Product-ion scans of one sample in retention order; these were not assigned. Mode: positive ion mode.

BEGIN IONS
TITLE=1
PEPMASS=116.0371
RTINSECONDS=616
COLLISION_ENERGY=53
70.065 100
END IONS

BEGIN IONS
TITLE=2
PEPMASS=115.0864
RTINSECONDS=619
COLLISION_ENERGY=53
70.065 100
END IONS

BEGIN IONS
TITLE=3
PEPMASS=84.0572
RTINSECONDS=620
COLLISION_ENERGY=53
56.050 100
82.064 29
END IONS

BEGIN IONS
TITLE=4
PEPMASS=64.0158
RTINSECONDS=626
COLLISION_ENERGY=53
50.905 64
53.856 60
64.018 100
END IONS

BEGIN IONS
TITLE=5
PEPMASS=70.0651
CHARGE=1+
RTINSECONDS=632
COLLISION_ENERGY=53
68.050 2
70.065 100
END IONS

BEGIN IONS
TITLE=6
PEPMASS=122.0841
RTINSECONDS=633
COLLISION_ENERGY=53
54.034 3
75.076 100
81.045 15
122.085 12
END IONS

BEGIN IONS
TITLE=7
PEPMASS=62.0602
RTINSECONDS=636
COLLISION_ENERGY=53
62.060 100
END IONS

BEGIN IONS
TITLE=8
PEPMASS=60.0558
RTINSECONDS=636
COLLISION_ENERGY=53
60.056 100
60.081 7
END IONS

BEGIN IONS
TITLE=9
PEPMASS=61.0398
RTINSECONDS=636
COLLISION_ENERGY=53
55.439 2
61.040 100
END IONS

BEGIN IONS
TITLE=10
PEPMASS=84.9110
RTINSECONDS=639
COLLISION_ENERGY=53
84.912 100
END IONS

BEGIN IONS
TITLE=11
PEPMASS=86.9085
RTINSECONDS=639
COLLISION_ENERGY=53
86.909 100
END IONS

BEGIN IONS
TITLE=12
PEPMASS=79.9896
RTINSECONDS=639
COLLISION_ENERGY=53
51.340 77
55.617 82
56.488 91
70.455 100
END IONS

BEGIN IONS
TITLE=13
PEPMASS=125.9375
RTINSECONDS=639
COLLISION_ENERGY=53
84.911 100
END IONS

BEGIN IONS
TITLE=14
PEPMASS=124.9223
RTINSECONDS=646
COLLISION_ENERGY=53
66.068 63
75.991 65
79.981 65
89.039 100
99.000 82
END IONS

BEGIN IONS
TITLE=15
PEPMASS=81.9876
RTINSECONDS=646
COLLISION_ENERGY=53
55.038 100
58.479 64
62.731 58
62.918 57
64.344 58
79.730 65
END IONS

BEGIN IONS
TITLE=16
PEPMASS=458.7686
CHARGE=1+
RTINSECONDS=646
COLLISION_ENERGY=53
91.951 11
98.965 7
122.925 100
150.007 8
206.887 29
233.244 7
237.877 8
271.162 9
290.848 74
END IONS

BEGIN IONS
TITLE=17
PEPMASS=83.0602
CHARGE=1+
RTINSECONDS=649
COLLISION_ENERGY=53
56.050 100
END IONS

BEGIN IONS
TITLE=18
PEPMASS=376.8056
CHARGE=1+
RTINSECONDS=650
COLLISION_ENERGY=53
60.899 100
187.192 91
322.091 89
375.161 96
END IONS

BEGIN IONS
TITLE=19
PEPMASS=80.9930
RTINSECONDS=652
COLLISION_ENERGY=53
53.998 13
54.034 100
68.410 3
END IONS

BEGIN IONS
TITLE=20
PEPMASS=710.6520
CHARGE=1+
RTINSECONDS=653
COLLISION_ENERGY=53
65.942 27
91.952 100
122.925 42
394.972 32
594.734 30
665.601 33
703.890 37
END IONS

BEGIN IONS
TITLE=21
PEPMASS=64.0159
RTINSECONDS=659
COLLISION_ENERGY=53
56.413 60
64.019 100
END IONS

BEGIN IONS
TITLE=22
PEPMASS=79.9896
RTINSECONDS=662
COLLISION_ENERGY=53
55.181 98
59.705 100
END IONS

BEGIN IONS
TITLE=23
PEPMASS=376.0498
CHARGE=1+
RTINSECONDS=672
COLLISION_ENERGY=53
58.962 29
72.925 31
86.907 38
126.022 100
129.925 28
251.038 51
END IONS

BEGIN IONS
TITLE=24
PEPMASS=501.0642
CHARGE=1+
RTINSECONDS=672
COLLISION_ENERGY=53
54.080 3
108.011 15
126.022 100
152.995 5
251.037 12
376.053 11
END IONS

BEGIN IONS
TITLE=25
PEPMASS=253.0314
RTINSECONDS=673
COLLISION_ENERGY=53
59.060 19
91.950 25
110.007 21
126.022 79
128.018 100
162.981 23
240.221 26
248.937 27
END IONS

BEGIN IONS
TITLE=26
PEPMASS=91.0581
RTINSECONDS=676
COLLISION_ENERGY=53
63.760 25
91.059 100
END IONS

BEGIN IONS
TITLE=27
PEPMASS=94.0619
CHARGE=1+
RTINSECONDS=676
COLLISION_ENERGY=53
50.718 28
54.034 40
55.687 33
58.595 32
61.472 38
62.227 39
63.516 31
64.302 29
65.736 30
67.473 37
68.954 34
81.665 31
94.062 100
END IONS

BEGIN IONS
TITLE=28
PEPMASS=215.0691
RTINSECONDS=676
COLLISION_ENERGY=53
72.081 49
90.055 100
105.858 57
140.889 56
171.152 55
END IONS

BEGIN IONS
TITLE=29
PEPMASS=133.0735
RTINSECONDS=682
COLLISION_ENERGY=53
87.056 2
88.059 5
90.055 56
91.059 100
115.070 4
END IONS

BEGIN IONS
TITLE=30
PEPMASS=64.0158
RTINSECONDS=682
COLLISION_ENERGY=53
51.301 52
51.661 55
52.436 54
53.523 61
53.821 63
54.889 59
55.048 67
55.092 60
55.318 61
56.503 58
59.614 59
59.694 56
59.965 53
60.349 54
60.516 67
61.205 54
62.454 68
64.018 100
END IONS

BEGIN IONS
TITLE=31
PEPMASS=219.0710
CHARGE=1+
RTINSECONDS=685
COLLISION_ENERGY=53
54.943 3
62.982 13
84.081 5
111.101 3
136.023 3
175.199 3
219.072 100
END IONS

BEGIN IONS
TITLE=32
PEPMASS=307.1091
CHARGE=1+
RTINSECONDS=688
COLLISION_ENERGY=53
91.948 14
91.953 21
116.889 12
126.057 13
134.019 76
176.041 100
193.095 15
END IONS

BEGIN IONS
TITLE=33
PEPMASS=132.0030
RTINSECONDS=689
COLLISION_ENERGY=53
87.056 4
90.055 100
90.977 2
114.066 3
END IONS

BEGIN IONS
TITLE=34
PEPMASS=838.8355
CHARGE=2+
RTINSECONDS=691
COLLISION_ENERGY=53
158.964 78
226.952 55
362.926 6
430.914 14
498.902 7
566.890 36
634.878 19
702.865 100
770.853 33
838.840 29
906.829 5
974.813 4
1042.803 4
1110.789 5
1178.782 5
1246.767 3
1314.754 3
END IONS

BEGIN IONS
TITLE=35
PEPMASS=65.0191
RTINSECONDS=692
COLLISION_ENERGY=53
50.001 68
50.815 82
51.016 75
53.389 77
55.108 64
56.320 64
57.715 79
57.717 69
57.730 71
58.046 80
58.711 93
58.999 75
59.261 89
59.662 87
59.752 100
60.039 73
61.274 83
61.451 76
62.394 75
END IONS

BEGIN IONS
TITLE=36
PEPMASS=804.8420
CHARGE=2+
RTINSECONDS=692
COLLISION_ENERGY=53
158.964 78
226.929 3
226.952 100
362.927 19
430.915 28
498.900 12
566.890 16
634.876 14
702.868 18
770.854 24
838.839 21
839.844 3
906.831 24
974.815 22
1042.801 25
1110.791 34
1111.797 3
1178.778 19
1179.776 3
1246.763 18
1314.753 7
1382.746 7
END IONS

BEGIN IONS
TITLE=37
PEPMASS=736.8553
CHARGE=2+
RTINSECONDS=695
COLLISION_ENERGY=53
158.965 100
159.969 3
182.234 3
226.929 3
226.952 90
362.928 16
430.915 30
498.902 13
538.064 3
566.885 18
634.880 14
702.861 23
703.870 4
719.282 3
770.856 25
838.842 26
906.826 23
974.818 20
1042.802 15
1110.791 13
1111.785 4
1178.762 4
END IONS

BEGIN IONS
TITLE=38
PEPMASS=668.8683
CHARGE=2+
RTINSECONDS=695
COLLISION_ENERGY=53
140.331 4
158.965 100
180.296 5
185.603 4
209.897 5
226.952 69
325.407 6
362.927 18
397.733 4
430.915 23
498.900 6
566.888 17
590.059 4
596.984 4
621.110 6
634.878 22
702.865 26
770.856 20
838.839 20
906.825 7
974.811 6
1042.781 5
END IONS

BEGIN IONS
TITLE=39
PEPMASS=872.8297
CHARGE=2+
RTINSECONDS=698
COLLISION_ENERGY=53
158.964 57
226.952 100
362.928 10
430.912 17
498.903 6
566.895 7
634.880 8
702.871 15
770.853 15
838.841 20
906.825 15
974.819 17
1042.799 19
1110.795 24
1111.808 4
1178.776 12
1179.765 4
1246.764 23
1314.755 15
1382.740 19
1450.736 6
1518.692 4
END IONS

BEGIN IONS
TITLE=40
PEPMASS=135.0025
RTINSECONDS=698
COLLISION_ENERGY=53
78.510 75
91.949 100
117.495 79
120.104 77
123.270 78
END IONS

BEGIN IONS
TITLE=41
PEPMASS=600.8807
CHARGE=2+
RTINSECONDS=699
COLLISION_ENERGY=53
90.977 100
91.948 19
91.953 48
123.988 20
152.013 20
158.965 42
174.178 20
183.310 25
226.952 28
END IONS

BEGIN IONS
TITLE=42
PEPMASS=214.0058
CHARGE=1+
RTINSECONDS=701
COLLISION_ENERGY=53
62.982 13
65.959 2
91.951 3
141.121 2
165.970 3
173.030 100
214.007 91
END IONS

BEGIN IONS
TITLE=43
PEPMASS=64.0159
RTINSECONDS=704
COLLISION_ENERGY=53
51.024 100
END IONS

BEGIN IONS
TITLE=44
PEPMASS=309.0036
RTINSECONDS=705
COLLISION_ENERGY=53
90.977 14
91.951 4
158.964 5
173.030 100
226.952 4
END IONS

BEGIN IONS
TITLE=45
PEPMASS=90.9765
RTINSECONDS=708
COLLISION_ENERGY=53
62.982 100
79.205 35
84.698 36
85.541 36
86.138 41
END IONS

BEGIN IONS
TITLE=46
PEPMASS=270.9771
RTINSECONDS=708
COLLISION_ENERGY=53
58.026 8
91.952 9
97.902 9
135.003 100
END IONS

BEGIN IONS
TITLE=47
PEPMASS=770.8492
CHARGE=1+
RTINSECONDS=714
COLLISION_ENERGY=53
62.982 3
90.977 100
91.953 8
132.135 2
158.964 33
169.056 2
219.808 2
226.952 4
258.836 2
430.917 5
498.905 16
566.890 13
580.030 2
634.877 13
646.476 2
END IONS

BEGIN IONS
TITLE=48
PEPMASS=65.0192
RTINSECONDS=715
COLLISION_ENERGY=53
53.843 86
53.904 87
57.209 100
57.466 94
END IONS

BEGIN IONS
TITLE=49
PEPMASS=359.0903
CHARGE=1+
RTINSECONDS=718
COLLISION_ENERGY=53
62.982 5
173.030 14
191.041 100
359.092 45
END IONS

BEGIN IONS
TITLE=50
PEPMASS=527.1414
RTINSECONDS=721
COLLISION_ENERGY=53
62.982 6
173.030 9
191.041 100
359.091 4
527.144 52
END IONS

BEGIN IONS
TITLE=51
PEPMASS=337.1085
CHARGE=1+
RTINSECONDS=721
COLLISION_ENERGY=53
62.548 6
63.725 6
75.190 6
84.273 7
111.357 8
122.351 6
141.698 6
153.340 8
173.030 10
191.041 100
201.562 8
213.373 7
264.964 8
END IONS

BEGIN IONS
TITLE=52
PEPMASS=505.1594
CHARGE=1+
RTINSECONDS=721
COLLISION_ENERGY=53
52.848 39
59.723 35
61.354 36
64.576 35
101.078 42
127.152 38
131.448 36
168.640 40
191.041 100
END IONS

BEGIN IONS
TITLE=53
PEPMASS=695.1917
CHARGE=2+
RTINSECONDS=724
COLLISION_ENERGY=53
106.989 4
141.980 5
173.031 4
184.383 4
191.041 100
308.401 5
527.139 9
695.197 50
846.507 5
END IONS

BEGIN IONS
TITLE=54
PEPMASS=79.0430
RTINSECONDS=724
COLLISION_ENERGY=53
52.019 100
53.751 9
54.089 8
60.402 10
79.043 12
END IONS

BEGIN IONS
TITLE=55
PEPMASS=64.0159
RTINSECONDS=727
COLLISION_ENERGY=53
64.019 100
END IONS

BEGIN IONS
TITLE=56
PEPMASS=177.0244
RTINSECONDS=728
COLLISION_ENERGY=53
56.436 21
66.450 27
67.443 23
84.847 24
122.331 25
126.958 26
137.779 29
159.999 64
177.025 100
END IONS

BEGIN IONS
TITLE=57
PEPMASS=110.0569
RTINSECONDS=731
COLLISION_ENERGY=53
63.049 100
92.047 13
110.060 5
END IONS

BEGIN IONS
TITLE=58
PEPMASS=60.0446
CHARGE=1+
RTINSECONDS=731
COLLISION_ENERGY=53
60.045 100
60.056 95
60.081 11
END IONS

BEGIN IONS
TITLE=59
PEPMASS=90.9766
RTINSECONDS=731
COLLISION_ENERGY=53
51.256 52
52.869 50
63.777 51
73.084 100
86.706 59
END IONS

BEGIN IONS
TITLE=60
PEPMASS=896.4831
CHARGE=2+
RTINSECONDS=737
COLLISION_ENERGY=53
130.065 12
132.081 7
142.065 2
144.080 2
159.092 7
170.060 2
171.113 3
173.129 4
181.061 2
181.097 7
199.107 4
214.081 2
225.171 1
280.167 2
287.151 8
386.220 2
400.237 3
601.346 3
794.966 2
831.432 2
896.489 100
1187.655 2
END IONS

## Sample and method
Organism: Rattus norvegicus
Acquired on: Thermo Q Exactive Orbitrap
Material: serum
Treatment: fluoxetine
Time: 3 weeks treatment
Health: control (group housed)
Dose: 15 mg/kg/day
Sample: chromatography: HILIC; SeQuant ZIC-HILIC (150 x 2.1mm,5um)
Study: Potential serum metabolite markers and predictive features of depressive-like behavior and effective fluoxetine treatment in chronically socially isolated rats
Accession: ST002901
